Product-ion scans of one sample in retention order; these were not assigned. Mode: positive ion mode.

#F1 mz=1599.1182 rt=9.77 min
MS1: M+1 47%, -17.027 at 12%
strong (>30%): 184.0733
medium (5-30%): 125.0000 185.0768
weak (<5%): 808.5860 809.5876

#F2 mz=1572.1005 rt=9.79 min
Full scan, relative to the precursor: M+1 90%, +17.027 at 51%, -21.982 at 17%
strong (>30%): 184.0733
weak (<5%): 125.0000 782.5694 808.5862

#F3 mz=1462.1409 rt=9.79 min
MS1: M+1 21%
strong (>30%): 184.0733
medium (5-30%): 185.0769
weak (<5%): 125.0000 759.5722

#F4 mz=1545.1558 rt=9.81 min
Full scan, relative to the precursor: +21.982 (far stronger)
strong (>30%): 184.0732
medium (5-30%): 124.9999 185.0767 186.0776

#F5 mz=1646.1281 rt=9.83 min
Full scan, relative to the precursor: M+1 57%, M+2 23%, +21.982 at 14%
strong (>30%): 184.0733
medium (5-30%): 125.0000 185.0769
weak (<5%): 758.5698 759.5733

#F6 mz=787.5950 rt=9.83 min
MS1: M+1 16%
strong (>30%): 184.0733 185.0768
medium (5-30%): 86.0968 186.0777
weak (<5%): 60.0813 87.1002 125.0001 187.0808

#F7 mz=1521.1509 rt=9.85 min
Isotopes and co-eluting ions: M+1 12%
strong (>30%): 184.0735
medium (5-30%): 125.0001 185.0770 186.0781
weak (<5%): 187.0814 760.5750 761.5817

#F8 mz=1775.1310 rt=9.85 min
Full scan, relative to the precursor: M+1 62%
strong (>30%): 341.3054 627.5359 628.5389
medium (5-30%): 131.0858 133.1012 203.1800 269.2263 342.3088
weak (<5%): 123.1169 129.0700 135.1171 137.1327 145.1014 147.1167 157.1014 161.1327 171.1166 175.1482 267.2696 287.2357 395.3168

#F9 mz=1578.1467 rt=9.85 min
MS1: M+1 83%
strong (>30%): 184.0735
weak (<5%): 125.0001 758.5699 820.5862

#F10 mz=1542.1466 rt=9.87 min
strong (>30%): 184.0733
weak (<5%): 125.0000 758.5693 784.5848

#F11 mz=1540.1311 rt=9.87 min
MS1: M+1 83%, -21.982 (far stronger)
strong (>30%): 184.0733
weak (<5%): 124.9999 758.5686 782.5696

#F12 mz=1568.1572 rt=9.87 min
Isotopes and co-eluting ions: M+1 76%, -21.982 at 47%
strong (>30%): 184.0733
medium (5-30%): 185.0768
weak (<5%): 125.0000 784.5853

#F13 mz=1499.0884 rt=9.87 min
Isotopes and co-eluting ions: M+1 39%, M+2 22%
strong (>30%): 184.0733
medium (5-30%): 185.0768
weak (<5%): 124.9999 758.5687 759.5723

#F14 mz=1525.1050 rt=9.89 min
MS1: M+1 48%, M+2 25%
strong (>30%): 184.0734
medium (5-30%): 185.0770
weak (<5%): 125.0001 758.5687 759.5731

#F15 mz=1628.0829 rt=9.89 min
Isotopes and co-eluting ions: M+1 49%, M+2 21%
strong (>30%): 313.2734 599.5033 600.5065
medium (5-30%): 119.0857 133.1012 203.1802 314.2772
weak (<5%): 117.0697 121.1013 123.1170 131.0852 147.1170 184.0731 239.2367 269.2264 330.2809 367.2846

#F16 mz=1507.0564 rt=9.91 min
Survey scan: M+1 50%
strong (>30%): 313.2735 339.2899 599.5032 600.5062 625.5189 626.5228
medium (5-30%): 105.0702 109.1016 117.0701 119.0857 121.1011 123.1169 131.0856 133.1009 135.1167 184.0731 203.1792 269.2257 314.2778 330.2789 340.2928
weak (<5%): 107.0859

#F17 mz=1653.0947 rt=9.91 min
strong (>30%): 339.2895 625.5190
weak (<5%): 117.0699 119.0858 121.1015 131.0853 133.1015 135.1168 203.1794 265.2526 269.2261 330.2786

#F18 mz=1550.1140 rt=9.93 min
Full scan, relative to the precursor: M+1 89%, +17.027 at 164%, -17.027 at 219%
strong (>30%): 184.0733
medium (5-30%): 784.5840
weak (<5%): 125.0000

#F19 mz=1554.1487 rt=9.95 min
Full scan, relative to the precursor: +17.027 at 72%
strong (>30%): 184.0733
weak (<5%): 125.0000 647.4995 758.5696 796.5848

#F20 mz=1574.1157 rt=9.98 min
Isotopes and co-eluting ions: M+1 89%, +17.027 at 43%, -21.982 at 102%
strong (>30%): 184.0734
medium (5-30%): 808.5849
weak (<5%): 125.0001

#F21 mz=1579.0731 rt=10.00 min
strong (>30%): 184.0736 339.2899 625.5198 626.5234
medium (5-30%): 185.0772 203.1801 340.2932
weak (<5%): 109.1017 117.0702 119.0860 121.1016 125.0002 133.1013 135.1169 265.2529 330.2790 341.3053 575.5022 599.5027 600.5077 627.5356 628.5402

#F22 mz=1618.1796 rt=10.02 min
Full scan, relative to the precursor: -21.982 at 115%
strong (>30%): 184.0733
weak (<5%): 125.0000 185.0767 808.5850

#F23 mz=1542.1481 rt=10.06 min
strong (>30%): 184.0734
weak (<5%): 125.0000 758.5726 784.5878

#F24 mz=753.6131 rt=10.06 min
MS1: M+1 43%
strong (>30%): 184.0734
medium (5-30%): 86.0970
weak (<5%): 124.9998

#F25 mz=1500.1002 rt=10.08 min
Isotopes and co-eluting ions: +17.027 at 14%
strong (>30%): 184.0736
medium (5-30%): 784.5859
weak (<5%): 125.0000

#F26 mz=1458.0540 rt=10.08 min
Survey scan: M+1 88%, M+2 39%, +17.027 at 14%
strong (>30%): 575.5042 601.5199
medium (5-30%): 109.1017
weak (<5%): 107.0856 121.1012 123.1173 135.1171 137.1323 239.2373 263.2378 265.2521 306.2790 313.2737 337.2748 576.5101

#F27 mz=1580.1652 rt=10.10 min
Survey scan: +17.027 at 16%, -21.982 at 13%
strong (>30%): 184.0733
weak (<5%): 124.9999 784.5859 796.5867

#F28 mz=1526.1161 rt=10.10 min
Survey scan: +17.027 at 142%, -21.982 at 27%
strong (>30%): 184.0733
medium (5-30%): 784.5860
weak (<5%): 125.0000

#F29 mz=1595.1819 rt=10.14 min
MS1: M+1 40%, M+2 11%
strong (>30%): 184.0734
medium (5-30%): 185.0769
weak (<5%): 125.0000

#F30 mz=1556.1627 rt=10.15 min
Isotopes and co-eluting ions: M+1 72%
strong (>30%): 184.0734
medium (5-30%): 601.5188 602.5233
weak (<5%): 125.0000 185.0767 603.5250 772.5899 784.5850

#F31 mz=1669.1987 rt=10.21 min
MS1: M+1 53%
strong (>30%): 184.0733
medium (5-30%): 185.0768
weak (<5%): 125.0000 834.5978 835.6035

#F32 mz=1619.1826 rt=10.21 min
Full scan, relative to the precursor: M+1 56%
strong (>30%): 184.0733
medium (5-30%): 185.0770
weak (<5%): 124.9999 784.5861 834.5999 835.6044

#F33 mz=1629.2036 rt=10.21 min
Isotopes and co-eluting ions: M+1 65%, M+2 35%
strong (>30%): 184.0733
medium (5-30%): 185.0769
weak (<5%): 125.0000 794.6054 795.6080

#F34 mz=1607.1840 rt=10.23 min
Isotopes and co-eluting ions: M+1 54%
strong (>30%): 184.0733
medium (5-30%): 185.0768
weak (<5%): 125.0000 772.5818 835.6040

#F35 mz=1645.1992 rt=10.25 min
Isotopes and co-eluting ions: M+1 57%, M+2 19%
strong (>30%): 184.0733
weak (<5%): 125.0000 185.0769 834.5980

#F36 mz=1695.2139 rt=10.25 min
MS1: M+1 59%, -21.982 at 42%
strong (>30%): 184.0735
medium (5-30%): 125.0001 185.0771
weak (<5%): 198.0892 834.5999 835.6041 861.6219

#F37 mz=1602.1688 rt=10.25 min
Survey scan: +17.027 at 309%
strong (>30%): 184.0735
weak (<5%): 125.0000 185.0772 768.5903 834.6030

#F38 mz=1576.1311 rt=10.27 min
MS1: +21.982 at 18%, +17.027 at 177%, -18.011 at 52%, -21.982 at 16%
strong (>30%): 184.0734
medium (5-30%): 834.6022
weak (<5%): 125.0001

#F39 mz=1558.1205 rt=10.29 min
strong (>30%): 184.0734
medium (5-30%): 834.6016
weak (<5%): 125.0001 185.0762

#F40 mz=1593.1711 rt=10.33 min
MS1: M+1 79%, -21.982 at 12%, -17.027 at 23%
strong (>30%): 184.0736
medium (5-30%): 185.0770
weak (<5%): 125.0002 834.6014

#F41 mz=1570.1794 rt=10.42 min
strong (>30%): 184.0734
weak (<5%): 125.0001 760.5850 810.6006

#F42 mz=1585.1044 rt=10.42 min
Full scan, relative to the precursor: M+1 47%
strong (>30%): 651.5347 652.5380
medium (5-30%): 184.0733
weak (<5%): 109.1015 117.0701 119.0857 123.1171 129.0703 131.0858 145.1013 341.3045 354.2774 385.2746

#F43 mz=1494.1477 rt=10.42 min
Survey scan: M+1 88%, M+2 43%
strong (>30%): 184.0733
weak (<5%): 125.0001 734.5687 760.5853

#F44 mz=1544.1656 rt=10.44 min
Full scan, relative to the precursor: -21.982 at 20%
strong (>30%): 184.0736
weak (<5%): 125.0002 734.5697 810.6020

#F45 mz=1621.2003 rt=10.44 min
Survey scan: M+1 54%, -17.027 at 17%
strong (>30%): 184.0735
medium (5-30%): 185.0770
weak (<5%): 125.0001 810.6012 811.6059

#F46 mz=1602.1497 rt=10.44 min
strong (>30%): 184.0736
medium (5-30%): 810.6018
weak (<5%): 125.0002

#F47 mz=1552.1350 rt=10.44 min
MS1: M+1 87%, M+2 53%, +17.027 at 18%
strong (>30%): 184.0736
medium (5-30%): 760.5859
weak (<5%): 125.0003

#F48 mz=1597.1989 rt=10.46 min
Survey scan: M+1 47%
strong (>30%): 184.0735
medium (5-30%): 185.0771
weak (<5%): 125.0002

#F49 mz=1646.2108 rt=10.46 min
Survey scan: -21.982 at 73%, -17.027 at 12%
strong (>30%): 184.0736
weak (<5%): 125.0001 810.6029 836.6171

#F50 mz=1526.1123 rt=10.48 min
strong (>30%): 184.0733
medium (5-30%): 734.5707
weak (<5%): 124.9999 185.0771

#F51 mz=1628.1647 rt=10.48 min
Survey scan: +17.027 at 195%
strong (>30%): 184.0733
medium (5-30%): 125.0000
weak (<5%): 651.5321 810.5974 836.6172

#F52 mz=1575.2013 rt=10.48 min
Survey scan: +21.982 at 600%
strong (>30%): 184.0732
medium (5-30%): 124.9999 185.0768 186.0777

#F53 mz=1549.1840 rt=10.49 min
strong (>30%): 184.0733
medium (5-30%): 185.0768 186.0777
weak (<5%): 125.0000

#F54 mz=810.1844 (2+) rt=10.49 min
strong (>30%): 184.0733
weak (<5%): 125.0000

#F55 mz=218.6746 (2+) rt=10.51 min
strong (>30%): 60.9930 74.5196 93.1104 95.1925

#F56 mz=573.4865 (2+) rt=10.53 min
strong (>30%): 67.0548 69.0705 81.0704 83.0861 95.0860 109.1016 121.1014 135.1170 573.4866
medium (5-30%): 55.0549 57.0705 71.0859 79.0550 93.0703 97.1016 107.0858 123.1172 133.1011 137.1325 149.1321 237.2203 263.2382

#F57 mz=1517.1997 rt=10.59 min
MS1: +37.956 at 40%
strong (>30%): 184.0733
weak (<5%): 124.9999 786.5992

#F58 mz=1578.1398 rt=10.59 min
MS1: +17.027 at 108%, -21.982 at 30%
strong (>30%): 184.0735
medium (5-30%): 185.0771 186.0780
weak (<5%): 125.0002 786.6012

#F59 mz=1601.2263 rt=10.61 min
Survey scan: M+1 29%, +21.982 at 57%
strong (>30%): 184.0735
medium (5-30%): 185.0770 186.0779
weak (<5%): 125.0001 198.0891 502.3299 787.6053 788.6096

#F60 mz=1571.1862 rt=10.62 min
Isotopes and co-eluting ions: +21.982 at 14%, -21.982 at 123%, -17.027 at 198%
strong (>30%): 184.0735
weak (<5%): 125.0001 786.6013

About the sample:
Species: Mus musculus
Acquired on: Thermo Q Exactive HF-X Orbitrap
Study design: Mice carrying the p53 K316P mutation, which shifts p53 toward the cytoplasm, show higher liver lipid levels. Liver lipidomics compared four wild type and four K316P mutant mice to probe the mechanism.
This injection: strain: C57BL/6J; genotype: wild type; material: liver; method: reversed phase C18 lipidomics, positive/negative switching; extract: water/methanol/MTBE liquid-liquid partition
Dataset: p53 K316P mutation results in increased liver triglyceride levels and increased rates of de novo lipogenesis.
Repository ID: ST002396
